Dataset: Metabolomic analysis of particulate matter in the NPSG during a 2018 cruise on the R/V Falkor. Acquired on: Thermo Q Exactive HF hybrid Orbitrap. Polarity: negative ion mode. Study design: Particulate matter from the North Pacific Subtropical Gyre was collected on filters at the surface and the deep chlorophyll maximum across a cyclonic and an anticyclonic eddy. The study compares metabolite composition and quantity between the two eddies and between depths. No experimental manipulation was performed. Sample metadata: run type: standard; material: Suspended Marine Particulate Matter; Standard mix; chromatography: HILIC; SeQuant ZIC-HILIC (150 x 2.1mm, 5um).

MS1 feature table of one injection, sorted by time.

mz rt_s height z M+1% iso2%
162.030 1239 1.4e5 - - -
203.057 1239 1.3e5 - - -
165.077 1239 1.2e5 - - -
204.089 1239 1.1e5 - - -
129.030 1239 1.1e5 - - -
213.089 1239 1.1e5 - - -
159.030 1239 1.1e5 - - -
166.957 1239 1.1e5 - - -
61.009 1240 1.7e5 - - -
149.994 1241 8.8e4 - - -
60.979 1243 2.4e5 - - -
61.005 1243 1.9e5 - - -
60.967 1244 5.8e5 - - -
114.985 1244 1.0e5 - - -
61.017 1245 7.0e5 - - -
111.936 1245 1.4e5 - - -
214.081 1245 1.2e5 - - -
258.920 1245 1.2e5 - - -
143.070 1245 1.2e5 - - -
137.940 1246 5.1e5 - - -
171.138 1246 1.4e5 - - -
173.977 1246 1.2e5 - - -
84.008 1247 1.6e5 - - -
144.975 1248 1.4e5 - - -
257.922 1249 1.3e5 - - -
146.024 1251 1.1e5 - - -
227.266 1252 1.9e5 - - -
107.037 1252 1.3e5 - - -
76.987 1252 1.3e5 - - -
164.082 1252 1.1e5 - - -
146.054 1252 7.8e4 - - -
165.078 1253 1.2e5 - - -
101.035 1253 1.1e5 - - -
60.870 1254 6.1e5 - - -
61.017 1254 5.7e5 - - -
248.922 1254 1.2e5 - - -
191.093 1255 1.5e5 - - -
61.027 1256 3.1e5 - - -
188.057 1257 1.3e5 - - -
61.998 1258 1.7e5 - - -
